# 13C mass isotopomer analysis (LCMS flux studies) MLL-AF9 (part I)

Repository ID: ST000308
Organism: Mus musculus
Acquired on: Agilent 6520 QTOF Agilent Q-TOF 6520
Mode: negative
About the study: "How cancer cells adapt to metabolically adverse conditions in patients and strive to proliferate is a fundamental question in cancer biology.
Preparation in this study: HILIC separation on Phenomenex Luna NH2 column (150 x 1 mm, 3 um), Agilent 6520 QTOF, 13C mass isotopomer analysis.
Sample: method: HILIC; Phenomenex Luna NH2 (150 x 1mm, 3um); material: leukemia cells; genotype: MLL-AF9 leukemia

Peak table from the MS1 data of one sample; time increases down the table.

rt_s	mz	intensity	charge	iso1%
638	136.032	1.7e3	-	-
638	136.935	1.5e3	-	-
640	161.841	1.4e3	-	-
641	862.551	1.4e3	-	-
641	236.075	1.3e3	-	-
641	838.518	1.3e3	-	-
642	175.042	4.5e3	-	-
643	762.544	1.5e3	-	-
644	261.057	2.0e3	-	-
644	331.099	1.9e3	-	-
644	364.887	1.4e3	-	-
645	288.908	2.9e3	-	-
645	465.154	2.3e3	-	-
646	234.923	2.5e3	-	-
646	289.058	1.4e3	-	-
646	263.066	1.3e3	-	-
647	210.931	4.0e3	-	-
648	292.891	1.8e3	-	-
648	329.093	1.8e3	-	-
648	772.502	1.4e3	-	-
649	776.904	2.5e3	2	55
649	307.113	2.0e3	-	-
650	136.934	1.6e3	-	-
651	757.915	2.6e3	-	-
651	331.103	1.3e3	-	-
653	775.904	3.3e3	2	90
655	758.418	2.2e3	-	-
655	796.508	1.3e3	-	-
658	877.444	1.9e3	2	104
658	758.918	1.4e3	-	-
660	878.447	1.8e3	2	63
661	465.148	1.9e3	-	-
661	223.020	1.6e3	-	-
663	255.159	4.7e3	-	-
663	384.717	1.6e3	-	-
663	868.495	1.4e3	-	-
665	326.758	3.2e3	-	-
665	154.880	1.9e3	-	-
665	562.587	1.8e3	-	-
665	212.838	1.3e3	-	-
666	246.048	1.3e3	-	-
667	504.628	2.0e3	-	-
667	465.158	1.7e3	-	-
668	442.675	2.3e3	-	-
668	208.844	2.1e3	-	-
668	506.625	1.2e3	-	-
669	150.885	4.6e3	-	-
669	558.592	1.6e3	-	-
670	502.630	2.8e3	-	-
670	210.841	2.5e3	-	-
670	500.634	2.0e3	-	-
671	94.924	4.7e3	-	-
671	331.103	1.3e3	-	-
672	444.672	3.1e3	-	-
672	560.590	2.0e3	-	-
673	116.972	5.2e3	-	-
673	118.969	2.0e3	-	-
673	305.021	2.0e3	-	-
674	328.755	2.7e3	-	-
674	324.761	1.7e3	-	-
675	152.882	4.4e3	-	-
677	272.793	3.3e3	-	-
677	380.256	3.1e3	1	27
677	289.058	1.4e3	-	-
678	904.271	1.4e3	1	43
678	210.966	1.3e3	-	-
680	142.020	2.1e3	-	-
680	386.713	1.5e3	-	-
680	303.077	1.2e3	-	-
683	446.671	1.3e3	-	-
685	334.126	2.7e3	1	25
690	192.958	2.0e3	-	-
691	796.527	1.6e3	-	-
692	198.953	2.7e3	-	-
694	331.918	2.3e3	-	-
695	161.055	1.7e3	-	-
698	165.039	4.4e3	-	-
699	819.590	1.4e3	-	-
702	171.005	1.6e3	-	-
703	331.103	1.5e3	-	-
704	191.066	4.1e3	-	-
704	303.000	2.7e3	-	-
704	367.242	2.5e3	-	-
704	152.995	1.5e3	-	-
704	289.062	1.2e3	-	-
705	233.077	2.7e3	-	-
705	232.092	2.0e3	-	-
706	288.908	4.3e3	-	-
708	292.890	2.7e3	-	-
708	327.032	2.3e3	-	-
708	287.910	1.4e3	-	-
708	218.076	1.4e3	-	-
708	288.067	1.3e3	-	-
709	299.022	4.6e3	1	19
709	179.055	3.0e3	-	-
709	377.001	1.5e3	-	-
710	234.922	3.2e3	-	-
710	364.888	2.0e3	-	-
710	310.901	1.9e3	-	-
710	196.902	1.8e3	-	-
